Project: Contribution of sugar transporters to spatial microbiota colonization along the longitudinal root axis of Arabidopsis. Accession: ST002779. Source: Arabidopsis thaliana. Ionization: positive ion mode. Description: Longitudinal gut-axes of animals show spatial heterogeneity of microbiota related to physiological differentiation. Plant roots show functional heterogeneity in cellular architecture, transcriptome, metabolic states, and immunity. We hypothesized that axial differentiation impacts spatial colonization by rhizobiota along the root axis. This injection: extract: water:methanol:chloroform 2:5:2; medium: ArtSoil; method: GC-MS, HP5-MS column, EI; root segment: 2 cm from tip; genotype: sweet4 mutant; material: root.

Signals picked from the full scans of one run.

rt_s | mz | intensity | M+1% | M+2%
901 | 331.1 | 4.8e3 | - | -
901 | 231.1 | 4.3e3 | - | -
901 | 345.2 | 3.9e3 | 37 | 25
901 | 291.1 | 2.8e3 | - | -
901 | 421.2 | 2.5e3 | - | -
901 | 255.0 | 2.0e3 | - | -
901 | 307.1 | 1.5e4 | 30 | 16
901 | 204.1 | 1.0e4 | - | -
901 | 157.0 | 8.7e3 | 20 | -
901 | 305.1 | 5.6e3 | - | -
901 | 277.1 | 4.2e3 | - | -
901 | 306.1 | 3.0e3 | - | -
901 | 192.0 | 1.9e3 | - | -
904 | 462.1 | 1.9e3 | 41 | -
904 | 188.0 | 3.3e3 | - | -
905 | 160.0 | 4.5e3 | - | -
905 | 216.0 | 2.8e3 | - | -
905 | 169.0 | 2.3e3 | - | -
905 | 229.0 | 1.9e3 | - | -
906 | 133.0 | 1.7e4 | - | -
906 | 258.1 | 5.7e3 | - | -
906 | 305.1 | 4.8e3 | - | -
906 | 89.0 | 4.6e3 | - | -
906 | 143.0 | 4.1e3 | - | -
906 | 157.0 | 2.7e3 | - | -
906 | 244.0 | 2.4e3 | - | -
906 | 201.0 | 2.0e3 | - | -
906 | 359.1 | 1.8e4 | 39 | -
906 | 345.1 | 1.5e4 | 38 | 18
906 | 259.1 | 1.0e4 | - | -
906 | 215.1 | 9.9e3 | - | -
906 | 449.2 | 9.8e3 | - | -
906 | 361.1 | 9.3e3 | 36 | -
906 | 304.1 | 9.1e3 | - | -
906 | 331.1 | 9.1e3 | - | -
906 | 303.1 | 8.8e3 | - | -
906 | 221.1 | 8.5e3 | 24 | 14
906 | 260.1 | 8.0e3 | - | -
906 | 257.1 | 5.1e3 | - | -
906 | 450.2 | 5.0e3 | - | -
906 | 419.2 | 4.2e3 | 43 | 28
906 | 142.0 | 4.2e3 | - | -
906 | 245.0 | 3.0e3 | - | -
906 | 405.2 | 2.9e3 | 38 | 21
906 | 464.2 | 2.8e3 | 50 | -
906 | 243.1 | 2.6e3 | - | -
906 | 261.0 | 2.6e3 | - | -
906 | 135.0 | 2.3e3 | - | -
906 | 170.0 | 2.1e3 | - | -
906 | 306.0 | 2.1e3 | - | -
906 | 141.0 | 2.0e3 | - | -
906 | 451.2 | 2.6e3 | 33 | 16
908 | 281.0 | 3.3e3 | - | -
910 | 361.2 | 7.8e3 | 36 | 20
910 | 204.0 | 6.7e3 | - | -
910 | 169.0 | 2.4e3 | - | -
910 | 129.0 | 4.3e3 | - | -
910 | 243.1 | 2.5e3 | - | -
910 | 170.0 | 1.9e3 | - | -
910 | 157.0 | 1.8e3 | - | -
911 | 271.1 | 2.4e3 | 26 | 18
912 | 319.1 | 2.2e3 | - | -
915 | 331.1 | 4.0e3 | - | -
917 | 246.1 | 4.0e3 | - | -
917 | 227.1 | 2.8e3 | - | -
920 | 61.0 | 2.0e3 | - | -
920 | 278.1 | 1.9e3 | - | -
920 | 195.0 | 1.8e3 | 23 | -
920 | 160.1 | 1.8e3 | - | -
920 | 292.1 | 1.1e4 | - | -
920 | 333.1 | 9.6e3 | 35 | 19
920 | 244.1 | 7.8e3 | - | -
920 | 331.1 | 7.8e3 | - | -
920 | 175.0 | 7.3e3 | - | -
920 | 163.0 | 5.9e3 | 19 | 15
920 | 161.0 | 5.8e3 | - | -
920 | 113.0 | 5.8e3 | - | -
920 | 215.0 | 5.6e3 | - | -
920 | 142.0 | 4.5e3 | - | -
920 | 257.1 | 4.0e3 | - | -
920 | 201.0 | 3.9e3 | - | -
920 | 379.1 | 3.8e3 | 32 | 25
920 | 99.0 | 2.9e3 | - | -
920 | 87.0 | 2.9e3 | - | -
920 | 151.0 | 2.9e3 | - | -
920 | 97.0 | 2.7e3 | - | -
920 | 85.0 | 2.7e3 | - | -
920 | 259.1 | 2.3e3 | - | -
920 | 209.0 | 2.2e3 | 18 | -
920 | 109.0 | 2.1e3 | - | -
920 | 277.1 | 1.9e3 | - | -
920 | 395.1 | 1.8e3 | 25 | -
920 | 176.0 | 1.8e3 | - | -
920 | 143.0 | 1.8e4 | 18 | -
920 | 221.1 | 1.7e4 | 23 | 15
920 | 317.1 | 1.6e4 | - | -
920 | 157.0 | 1.5e4 | 18 | 29
920 | 271.1 | 1.4e4 | 27 | 22
920 | 306.1 | 1.3e4 | - | -
920 | 229.1 | 1.0e4 | - | -
920 | 101.0 | 1.0e4 | - | -
920 | 332.1 | 8.9e3 | - | -
920 | 245.1 | 8.1e3 | - | -
920 | 89.0 | 8.0e3 | - | -
920 | 116.0 | 7.5e3 | - | -
920 | 307.1 | 7.1e3 | 28 | -
920 | 230.1 | 6.9e3 | - | -
920 | 303.1 | 6.9e3 | - | -
920 | 265.1 | 6.7e3 | - | -
920 | 393.2 | 6.3e3 | - | -
920 | 318.1 | 6.0e3 | - | -
920 | 145.0 | 5.9e3 | - | -
920 | 293.1 | 5.6e3 | 28 | 12
920 | 155.0 | 5.3e3 | - | -
920 | 170.1 | 5.2e3 | - | -
920 | 132.0 | 4.9e3 | - | -
920 | 115.0 | 4.8e3 | - | -
920 | 279.1 | 4.4e3 | - | -
920 | 81.0 | 3.8e3 | - | -
920 | 242.1 | 3.8e3 | - | -
920 | 171.0 | 3.7e3 | - | -
920 | 173.0 | 3.4e3 | - | -
920 | 102.0 | 3.2e3 | - | -
920 | 394.1 | 2.9e3 | - | -
920 | 255.1 | 2.8e3 | - | -
920 | 405.2 | 2.7e3 | - | -
920 | 141.1 | 2.6e3 | - | -
920 | 187.0 | 2.3e3 | - | -
920 | 183.0 | 2.1e3 | - | -
920 | 266.1 | 2.1e3 | - | -
920 | 290.1 | 2.1e3 | - | -
920 | 156.0 | 1.8e3 | - | -
920 | 347.1 | 7.9e3 | 31 | 15
920 | 177.0 | 6.5e3 | - | -
920 | 304.1 | 3.3e3 | - | -
920 | 247.0 | 2.7e3 | 27 | 27
920 | 111.0 | 2.3e3 | - | -
920 | 174.0 | 2.2e3 | - | -
920 | 241.1 | 2.1e3 | - | -
920 | 128.0 | 2.1e3 | - | -
920 | 199.0 | 1.8e3 | - | -
923 | 247.1 | 1.9e3 | - | -
926 | 219.0 | 2.5e3 | - | -
926 | 348.2 | 4.0e3 | 25 | 14
926 | 161.0 | 3.4e3 | - | -
926 | 175.1 | 3.2e3 | - | -
926 | 423.2 | 2.3e3 | 33 | 16
926 | 203.1 | 2.2e3 | - | -
926 | 382.1 | 2.0e3 | 42 | 16
926 | 193.0 | 1.9e3 | - | -
926 | 277.1 | 1.9e3 | - | -
927 | 237.1 | 6.3e3 | 23 | -
927 | 333.1 | 3.6e3 | 32 | 24
927 | 279.1 | 1.9e3 | 26 | -
927 | 263.1 | 1.9e3 | - | -
927 | 235.1 | 1.8e3 | - | -
928 | 243.0 | 3.4e3 | - | -
928 | 211.0 | 4.4e3 | 20 | -
928 | 340.0 | 2.4e3 | - | -
929 | 447.1 | 4.1e3 | 37 | 28
929 | 332.1 | 2.5e3 | - | -
932 | 117.0 | 1.6e4 | 14 | -
932 | 116.0 | 7.7e3 | - | -
932 | 161.1 | 3.9e3 | 15 | -
932 | 160.0 | 1.8e3 | - | -
932 | 286.2 | 9.0e3 | 30 | 12
933 | 102.0 | 2.8e3 | - | -
933 | 104.0 | 2.6e3 | - | -
933 | 247.1 | 2.1e3 | - | -
933 | 189.0 | 1.8e4 | - | -
933 | 204.1 | 1.4e4 | - | -
933 | 157.0 | 9.9e3 | 20 | 15
933 | 331.1 | 8.3e3 | - | -
933 | 345.1 | 5.0e3 | 36 | -
933 | 190.1 | 4.7e3 | - | -
933 | 332.1 | 3.2e3 | - | -
933 | 407.1 | 2.4e3 | 44 | -
933 | 169.0 | 2.1e3 | - | -
933 | 523.2 | 1.8e3 | 46 | -
933 | 307.1 | 1.8e4 | 21 | 12
933 | 277.1 | 1.4e4 | - | -
933 | 359.1 | 1.3e4 | 33 | 25
933 | 433.2 | 1.2e4 | 42 | -
933 | 129.0 | 1.1e4 | - | -
933 | 133.0 | 1.1e4 | - | -
933 | 191.1 | 1.1e4 | 21 | 13
933 | 435.2 | 9.3e3 | 38 | 22
933 | 229.1 | 8.6e3 | - | -
933 | 221.1 | 7.9e3 | - | -
933 | 143.0 | 6.9e3 | - | -
933 | 291.1 | 4.8e3 | - | -
933 | 278.1 | 4.6e3 | - | -
933 | 245.1 | 4.4e3 | 20 | -
933 | 220.0 | 3.6e3 | - | -
933 | 231.1 | 2.6e3 | - | -
933 | 230.1 | 2.6e3 | - | -
933 | 379.1 | 2.3e3 | - | -
933 | 405.1 | 2.2e3 | - | -
933 | 423.2 | 3.6e3 | 39 | 22
933 | 406.2 | 3.2e3 | - | -
933 | 279.1 | 2.7e3 | - | -
933 | 222.0 | 2.2e3 | - | -
934 | 297.1 | 2.4e3 | 29 | -
935 | 281.0 | 2.5e3 | 30 | -
935 | 553.3 | 1.9e3 | 41 | 25
936 | 140.0 | 8.6e3 | - | -
938 | 139.1 | 2.7e3 | - | -
938 | 81.1 | 1.7e4 | - | -
938 | 67.1 | 1.2e4 | - | -
938 | 71.1 | 1.1e4 | - | -
938 | 105.0 | 1.1e4 | - | -
938 | 188.1 | 7.8e3 | - | -
938 | 70.0 | 7.8e3 | - | -
938 | 112.1 | 6.6e3 | - | -
938 | 93.0 | 5.3e3 | - | -
938 | 107.0 | 4.5e3 | - | -
938 | 195.1 | 4.3e3 | - | -
938 | 327.2 | 4.1e3 | - | -
938 | 96.1 | 4.1e3 | - | -
938 | 82.1 | 3.8e3 | - | -
938 | 68.1 | 3.7e3 | - | -
938 | 91.0 | 3.6e3 | - | -
938 | 87.0 | 3.4e3 | - | -
938 | 155.0 | 3.3e3 | - | -
938 | 106.0 | 2.0e3 | - | -
938 | 168.1 | 1.8e3 | - | -
938 | 98.1 | 1.8e4 | - | -
938 | 143.0 | 1.7e4 | - | -
938 | 134.0 | 1.4e4 | - | -
938 | 229.1 | 1.3e4 | - | -
938 | 171.1 | 1.3e4 | - | -
938 | 72.1 | 1.2e4 | - | -
938 | 257.1 | 1.1e4 | - | -
938 | 111.1 | 1.1e4 | - | -
938 | 84.1 | 1.1e4 | - | -
938 | 61.0 | 9.9e3 | 10 | 8
938 | 89.0 | 9.2e3 | - | -
938 | 299.2 | 8.9e3 | 25 | 10
938 | 109.1 | 8.6e3 | - | -
938 | 227.1 | 8.0e3 | 22 | -
938 | 85.1 | 7.8e3 | - | -
938 | 99.0 | 7.6e3 | - | -
938 | 215.1 | 7.0e3 | - | -
938 | 173.1 | 6.5e3 | - | -
938 | 213.1 | 5.8e3 | 21 | -
938 | 283.2 | 5.8e3 | 23 | -
938 | 115.0 | 5.5e3 | - | -
938 | 157.0 | 5.4e3 | - | -
938 | 101.0 | 5.4e3 | - | -
938 | 241.1 | 5.3e3 | - | -
938 | 135.0 | 5.3e3 | - | -
938 | 199.1 | 5.0e3 | - | -
938 | 125.1 | 4.2e3 | - | -
938 | 121.1 | 4.2e3 | - | -
938 | 174.0 | 4.0e3 | - | -
938 | 154.1 | 3.8e3 | - | -
938 | 86.0 | 3.6e3 | - | -
938 | 255.1 | 3.6e3 | - | -
938 | 123.1 | 3.4e3 | - | -
938 | 311.2 | 3.3e3 | - | -
938 | 216.1 | 3.2e3 | - | -
938 | 231.0 | 3.1e3 | - | -
938 | 182.1 | 2.9e3 | - | -
938 | 113.1 | 2.8e3 | - | -
938 | 153.1 | 2.5e3 | - | -
938 | 167.1 | 2.2e3 | - | -
938 | 88.0 | 2.0e3 | - | -
938 | 141.0 | 1.9e3 | - | -
938 | 110.1 | 1.9e3 | - | -
938 | 90.0 | 1.8e3 | - | -
938 | 258.1 | 4.1e3 | - | -
938 | 230.1 | 3.8e3 | - | -
938 | 172.0 | 3.5e3 | - | -
938 | 209.1 | 2.3e3 | - | -
938 | 361.2 | 1.1e4 | 34 | 17
938 | 331.1 | 2.2e3 | - | -
939 | 169.0 | 4.1e3 | - | -
939 | 259.1 | 2.6e3 | - | -
942 | 292.1 | 1.5e4 | 30 | 17
942 | 205.1 | 1.2e4 | 22 | -
942 | 189.0 | 5.1e3 | - | -
942 | 306.1 | 4.4e3 | - | -
942 | 307.1 | 4.3e3 | - | -
942 | 277.1 | 4.0e3 | 31 | 19
942 | 359.1 | 3.3e3 | - | -
942 | 433.2 | 3.0e3 | 38 | -
942 | 435.1 | 2.6e3 | 42 | -
942 | 229.1 | 2.1e3 | - | -
942 | 282.1 | 1.9e3 | - | -
942 | 333.1 | 1.6e4 | 37 | 15
942 | 305.1 | 1.3e4 | - | -
942 | 319.1 | 1.2e4 | 29 | 20
942 | 423.1 | 2.1e3 | - | -
943 | 157.0 | 2.3e3 | - | -
943 | 291.1 | 1.9e3 | - | -
943 | 318.1 | 2.2e3 | - | -
943 | 201.1 | 2.6e3 | - | -
944 | 234.0 | 3.9e3 | 21 | -
944 | 204.1 | 9.5e3 | - | -
944 | 220.1 | 2.1e3 | - | -
944 | 264.0 | 1.8e3 | - | -
950 | 258.1 | 2.0e3 | - | -
951 | 302.0 | 2.1e3 | - | -
953 | 156.0 | 3.8e3 | - | -
953 | 221.0 | 4.2e3 | 24 | -
953 | 354.1 | 3.1e3 | 32 | 16
953 | 155.0 | 2.8e3 | - | -
956 | 333.1 | 4.6e3 | - | -
956 | 292.1 | 2.2e3 | - | -
956 | 334.1 | 1.8e3 | - | -
956 | 188.1 | 1.0e4 | - | -
957 | 117.0 | 1.1e4 | - | -
957 | 146.1 | 4.7e3 | - | -
957 | 158.0 | 3.3e3 | - | -
957 | 84.0 | 2.8e3 | - | -
957 | 89.0 | 2.7e3 | - | -
957 | 216.1 | 2.6e3 | - | -
957 | 85.0 | 2.6e3 | - | -
957 | 101.0 | 1.5e4 | - | -
957 | 173.0 | 1.2e4 | - | -
957 | 116.0 | 1.1e4 | - | -
957 | 133.0 | 9.8e3 | - | -
957 | 172.0 | 8.2e3 | - | -
957 | 174.0 | 7.6e3 | - | -
957 | 115.0 | 6.3e3 | - | -
957 | 99.0 | 5.8e3 | - | -
957 | 186.0 | 5.4e3 | - | -
957 | 242.0 | 4.8e3 | - | -
957 | 175.0 | 4.8e3 | - | -
957 | 285.1 | 4.0e3 | - | -
957 | 201.0 | 3.3e3 | - | -
957 | 86.0 | 3.3e3 | - | -
957 | 215.0 | 3.3e3 | - | -
957 | 357.1 | 2.8e3 | - | -
957 | 144.0 | 2.2e3 | - | -
957 | 118.0 | 2.1e3 | - | -
957 | 87.0 | 2.1e3 | - | -
957 | 228.0 | 2.0e3 | - | -
957 | 171.0 | 1.2e4 | - | -
957 | 244.1 | 1.0e4 | - | -
957 | 72.0 | 8.1e3 | - | -
957 | 187.1 | 6.2e3 | - | -
957 | 130.0 | 6.2e3 | - | -
957 | 132.0 | 6.1e3 | - | -
957 | 102.0 | 4.8e3 | - | -
957 | 230.0 | 3.7e3 | - | -
957 | 245.1 | 3.6e3 | - | -
957 | 70.0 | 3.5e3 | - | -
957 | 71.0 | 3.4e3 | - | -
957 | 200.0 | 2.6e3 | - | -
957 | 60.9 | 2.1e3 | - | -
957 | 330.1 | 1.9e3 | - | -
960 | 233.0 | 3.0e3 | - | -
960 | 213.0 | 2.0e3 | - | -
960 | 227.0 | 4.7e3 | - | -
960 | 257.1 | 4.6e3 | - | -
960 | 202.0 | 3.0e3 | - | -
960 | 128.0 | 1.9e3 | - | -
960 | 156.0 | 1.9e3 | - | -
960 | 232.0 | 2.2e3 | - | -
961 | 437.2 | 5.6e3 | - | -
962 | 438.2 | 2.7e3 | - | -
963 | 308.1 | 7.5e3 | - | -
963 | 146.1 | 3.7e3 | - | -
963 | 309.1 | 2.4e3 | - | -
964 | 323.1 | 4.2e3 | - | -
964 | 104.0 | 2.6e3 | - | -
965 | 322.1 | 1.2e4 | - | -
965 | 324.1 | 2.8e3 | 31 | 12
965 | 263.0 | 2.2e3 | - | -
965 | 334.1 | 2.0e3 | - | -
965 | 262.0 | 5.2e3 | - | -
965 | 91.0 | 3.9e3 | - | -
965 | 291.1 | 3.3e3 | - | -
965 | 119.0 | 3.2e3 | - | -
965 | 307.1 | 9.0e3 | - | -
965 | 273.0 | 3.5e3 | - | -
965 | 351.1 | 3.0e3 | 39 | -
966 | 319.1 | 1.6e4 | 32 | 25
966 | 207.0 | 1.2e4 | 23 | 14
966 | 277.1 | 3.7e3 | - | -
966 | 248.0 | 2.4e3 | - | -
966 | 157.0 | 5.1e3 | - | -
966 | 247.1 | 2.0e3 | - | -
966 | 305.1 | 6.6e3 | - | -
966 | 306.1 | 4.7e3 | - | -
966 | 229.1 | 4.7e3 | - | -
966 | 135.0 | 1.9e3 | - | -
966 | 129.0 | 1.5e4 | - | -
966 | 191.1 | 1.1e4 | 23 | 13
966 | 219.1 | 8.8e3 | - | -
966 | 331.1 | 6.9e3 | - | -
966 | 221.0 | 4.9e3 | - | -
966 | 231.1 | 4.7e3 | - | -
966 | 249.0 | 4.7e3 | - | -
966 | 203.1 | 3.6e3 | - | -
966 | 163.0 | 3.1e3 | - | -
966 | 145.0 | 2.4e3 | - | -
966 | 345.1 | 2.1e3 | - | -
966 | 161.0 | 1.8e3 | - | -
